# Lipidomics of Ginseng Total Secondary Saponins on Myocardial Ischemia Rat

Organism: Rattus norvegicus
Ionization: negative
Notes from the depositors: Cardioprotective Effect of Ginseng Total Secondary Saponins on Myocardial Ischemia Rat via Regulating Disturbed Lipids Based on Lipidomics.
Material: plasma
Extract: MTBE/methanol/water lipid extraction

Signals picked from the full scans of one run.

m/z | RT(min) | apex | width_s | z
747.293 | 12.15 | 3.0e3 | 5 | -
747.226 | 12.15 | 3.0e3 | 5 | -
747.054 | 12.15 | 2.6e3 | 5 | -
747.993 | 12.15 | 2.6e3 | 5 | 3
747.072 | 12.15 | 2.3e3 | 5 | -
425.291 | 12.15 | 2.1e3 | 6 | -
869.557 | 12.17 | 7.5e3 | 9 | -
838.561 | 12.18 | 6.7e3 | 8 | -
714.478 | 12.18 | 5.8e3 | 4 | -
838.591 | 12.18 | 3.3e3 | 10 | -
826.468 | 12.22 | 1.0e4 | 6 | 1
826.435 | 12.22 | 8.4e3 | 5 | 1
910.523 | 12.22 | 5.1e3 | 5 | -
884.521 | 12.22 | 5.0e3 | 6 | -
826.286 | 12.22 | 3.6e3 | 9 | -
826.590 | 12.23 | 1.4e4 | 8 | 1
886.404 | 12.23 | 1.1e4 | 5 | -
826.508 | 12.23 | 9.9e3 | 9 | 1
885.872 | 12.23 | 7.9e3 | 6 | -
885.219 | 12.23 | 6.4e3 | 4 | -
826.769 | 12.23 | 5.0e3 | 4 | -
885.824 | 12.25 | 1.2e4 | 5 | -
885.793 | 12.25 | 9.4e3 | 5 | -
886.176 | 12.25 | 8.9e3 | 5 | 2
886.653 | 12.25 | 8.7e3 | 6 | -
885.968 | 12.25 | 7.6e3 | 6 | 2
886.385 | 12.25 | 7.5e3 | 6 | -
885.860 | 12.25 | 7.5e3 | 4 | -
885.241 | 12.25 | 7.3e3 | 5 | 2
885.928 | 12.25 | 7.1e3 | 5 | 2
885.272 | 12.25 | 6.5e3 | 4 | 2
885.252 | 12.25 | 6.4e3 | 6 | -
886.138 | 12.25 | 6.4e3 | 4 | 3
886.124 | 12.25 | 5.6e3 | 5 | 3
886.720 | 12.25 | 4.8e3 | 7 | -
885.165 | 12.25 | 4.7e3 | 4 | -
885.067 | 12.25 | 4.1e3 | 5 | -
885.008 | 12.25 | 3.3e3 | 7 | -
885.103 | 12.26 | 5.1e3 | 8 | -
826.205 | 12.26 | 2.9e3 | 8 | -
426.288 | 12.29 | 1.2e4 | 10 | -
803.677 | 12.29 | 9.6e3 | 7 | -
742.540 | 12.29 | 7.5e3 | 8 | -
802.154 | 12.29 | 4.8e3 | 8 | -
803.929 | 12.29 | 3.5e3 | 12 | -
802.348 | 12.31 | 1.1e4 | 4 | 3
802.207 | 12.31 | 8.8e3 | 4 | 2
802.256 | 12.31 | 8.7e3 | 6 | 2
802.308 | 12.31 | 8.4e3 | 5 | -
803.744 | 12.31 | 7.9e3 | 4 | -
802.285 | 12.31 | 7.6e3 | 7 | 2
802.275 | 12.31 | 7.6e3 | 3 | 2
802.316 | 12.31 | 7.5e3 | 5 | 2
803.692 | 12.31 | 6.9e3 | 5 | -
802.291 | 12.31 | 6.7e3 | 5 | 2
802.263 | 12.31 | 6.3e3 | 5 | 2
803.734 | 12.31 | 6.2e3 | 4 | -
802.184 | 12.31 | 5.6e3 | 5 | -
802.190 | 12.31 | 5.6e3 | 3 | -
802.867 | 12.31 | 5.5e3 | 7 | -
802.174 | 12.31 | 5.5e3 | 6 | -
803.820 | 12.31 | 5.4e3 | 4 | -
802.906 | 12.31 | 5.4e3 | 5 | -
802.159 | 12.31 | 5.2e3 | 5 | -
802.128 | 12.31 | 5.0e3 | 6 | -
802.946 | 12.31 | 4.9e3 | 5 | 2
802.075 | 12.31 | 4.8e3 | 6 | -
803.832 | 12.31 | 4.7e3 | 5 | -
802.197 | 12.31 | 4.4e3 | 6 | -
801.899 | 12.31 | 4.0e3 | 4 | 3
860.583 | 12.33 | 1.0e4 | 6 | 1
803.848 | 12.33 | 4.7e3 | 6 | -
803.899 | 12.33 | 4.0e3 | 6 | -
852.652 | 12.33 | 3.0e3 | 8 | -
810.529 | 12.34 | 1.3e4 | 7 | 1
825.613 | 12.34 | 6.2e3 | 7 | -
829.721 | 12.34 | 3.4e3 | 8 | -
802.970 | 12.34 | 3.3e3 | 6 | -
764.546 | 12.36 | 1.2e4 | 5 | -
414.293 | 12.36 | 1.1e4 | 7 | -
842.547 | 12.36 | 8.6e3 | 4 | -
426.790 | 12.36 | 7.1e3 | 5 | -
828.310 | 12.36 | 3.3e3 | 7 | 3
828.345 | 12.36 | 2.7e3 | 6 | 3
828.193 | 12.36 | 2.4e3 | 10 | -
800.536 | 12.39 | 6.1e3 | 6 | -
908.565 | 12.41 | 1.2e4 | 5 | -
830.541 | 12.41 | 6.2e3 | 5 | -
866.592 | 12.44 | 1.4e4 | 10 | -
841.559 | 12.44 | 7.4e3 | 4 | -
878.819 | 12.44 | 6.8e3 | 5 | 1
878.366 | 12.44 | 6.3e3 | 6 | 3
878.847 | 12.44 | 6.3e3 | 4 | 1
887.543 | 12.44 | 6.2e3 | 5 | -
879.486 | 12.44 | 6.2e3 | 6 | -
879.452 | 12.44 | 5.4e3 | 5 | -
878.935 | 12.44 | 4.9e3 | 4 | 2
878.268 | 12.44 | 4.4e3 | 5 | 2
878.306 | 12.44 | 4.0e3 | 6 | 2
879.193 | 12.44 | 4.0e3 | 7 | 2
878.145 | 12.44 | 3.9e3 | 4 | -
879.174 | 12.44 | 3.3e3 | 5 | 3
879.495 | 12.46 | 7.6e3 | 6 | -
878.828 | 12.46 | 7.1e3 | 4 | -
878.353 | 12.46 | 6.6e3 | 6 | 3
878.338 | 12.46 | 6.1e3 | 5 | 3
879.707 | 12.46 | 6.1e3 | 5 | -
878.837 | 12.46 | 6.0e3 | 6 | 1
878.855 | 12.46 | 6.0e3 | 5 | 1
878.883 | 12.46 | 5.8e3 | 4 | -
879.427 | 12.46 | 5.7e3 | 5 | 3
878.295 | 12.46 | 5.6e3 | 5 | 2
878.910 | 12.46 | 5.3e3 | 5 | 2
878.865 | 12.46 | 5.1e3 | 7 | 2
878.932 | 12.46 | 4.7e3 | 4 | 2
878.902 | 12.46 | 4.6e3 | 5 | 2
878.996 | 12.46 | 4.6e3 | 5 | 2
878.874 | 12.46 | 4.3e3 | 4 | 3
878.967 | 12.46 | 4.3e3 | 6 | 3
878.986 | 12.46 | 4.2e3 | 7 | 3
555.304 | 12.47 | 1.0e4 | 11 | -
879.730 | 12.47 | 5.0e3 | 6 | -
740.525 | 12.47 | 4.5e3 | 5 | -
884.564 | 12.49 | 9.1e3 | 6 | -
714.478 | 12.49 | 5.9e3 | 11 | -
740.493 | 12.50 | 4.5e3 | 10 | -
837.551 | 12.52 | 1.3e4 | 5 | -
867.597 | 12.52 | 7.0e3 | 10 | -
440.304 | 12.54 | 1.1e4 | 6 | -
847.565 | 12.55 | 7.7e3 | 4 | -
855.027 | 12.57 | 1.0e4 | 8 | 3
855.167 | 12.57 | 9.6e3 | 6 | 3
854.938 | 12.57 | 9.6e3 | 5 | 3
402.294 | 12.57 | 7.2e3 | 7 | -
854.189 | 12.57 | 5.8e3 | 7 | -
854.832 | 12.58 | 1.3e4 | 6 | 2
854.894 | 12.58 | 1.3e4 | 4 | 2
854.876 | 12.58 | 1.3e4 | 4 | 2
854.867 | 12.58 | 1.3e4 | 4 | 2
854.330 | 12.58 | 1.2e4 | 6 | 2
854.912 | 12.58 | 1.2e4 | 5 | 3
855.415 | 12.58 | 1.2e4 | 5 | -
854.885 | 12.58 | 1.2e4 | 5 | 2
854.929 | 12.58 | 1.2e4 | 5 | 3
854.921 | 12.58 | 1.1e4 | 5 | 3
854.312 | 12.58 | 1.1e4 | 3 | 2
854.965 | 12.58 | 1.1e4 | 5 | 3
854.338 | 12.58 | 1.1e4 | 4 | 2
854.277 | 12.58 | 1.1e4 | 4 | 2
854.181 | 12.58 | 1.1e4 | 7 | 1
854.903 | 12.58 | 1.0e4 | 4 | 2
855.000 | 12.58 | 1.0e4 | 5 | 3
854.288 | 12.58 | 9.8e3 | 5 | 1
854.305 | 12.58 | 9.8e3 | 8 | 2
854.973 | 12.58 | 9.4e3 | 5 | 3
854.982 | 12.58 | 9.3e3 | 4 | 3
854.956 | 12.58 | 9.2e3 | 6 | 3
892.607 | 12.58 | 8.9e3 | 8 | -
855.008 | 12.58 | 8.4e3 | 4 | 3
855.265 | 12.58 | 8.4e3 | 5 | 2
854.269 | 12.58 | 8.0e3 | 8 | -
855.212 | 12.58 | 7.6e3 | 5 | 2
855.185 | 12.58 | 7.5e3 | 4 | -
855.229 | 12.58 | 7.4e3 | 6 | -
854.206 | 12.58 | 7.3e3 | 5 | -
855.132 | 12.58 | 7.1e3 | 4 | 3
854.235 | 12.58 | 7.0e3 | 6 | -
854.026 | 12.58 | 6.9e3 | 4 | 3
854.140 | 12.58 | 5.2e3 | 4 | -
853.888 | 12.58 | 4.8e3 | 5 | 3
853.991 | 12.58 | 4.7e3 | 6 | 3
804.465 | 12.58 | 4.2e3 | 8 | -
855.904 | 12.58 | 3.5e3 | 4 | -
855.460 | 12.60 | 1.4e4 | 8 | 1
863.566 | 12.60 | 1.3e4 | 7 | 1
855.442 | 12.60 | 1.3e4 | 6 | -
855.018 | 12.60 | 1.2e4 | 5 | 3
854.991 | 12.60 | 1.0e4 | 6 | 2
855.150 | 12.60 | 8.6e3 | 7 | 3
855.176 | 12.60 | 8.1e3 | 5 | -
854.158 | 12.60 | 7.4e3 | 7 | -
794.571 | 12.60 | 6.5e3 | 6 | -
854.128 | 12.60 | 6.1e3 | 6 | -
855.864 | 12.60 | 5.5e3 | 4 | -
853.872 | 12.60 | 4.9e3 | 6 | 3
804.655 | 12.62 | 4.2e3 | 9 | -
831.517 | 12.63 | 1.3e4 | 6 | -
831.693 | 12.63 | 9.9e3 | 8 | -
828.634 | 12.63 | 9.7e3 | 9 | 1
831.710 | 12.63 | 8.5e3 | 7 | 1
830.871 | 12.63 | 8.2e3 | 9 | 1
830.214 | 12.63 | 6.5e3 | 5 | -
889.583 | 12.63 | 6.4e3 | 10 | -
831.152 | 12.63 | 5.5e3 | 7 | 3
830.197 | 12.63 | 5.1e3 | 6 | -
805.625 | 12.63 | 3.5e3 | 8 | -
830.371 | 12.65 | 1.3e4 | 6 | 3
830.388 | 12.65 | 1.2e4 | 6 | 3
831.500 | 12.65 | 1.2e4 | 6 | -
830.379 | 12.65 | 1.2e4 | 6 | 3
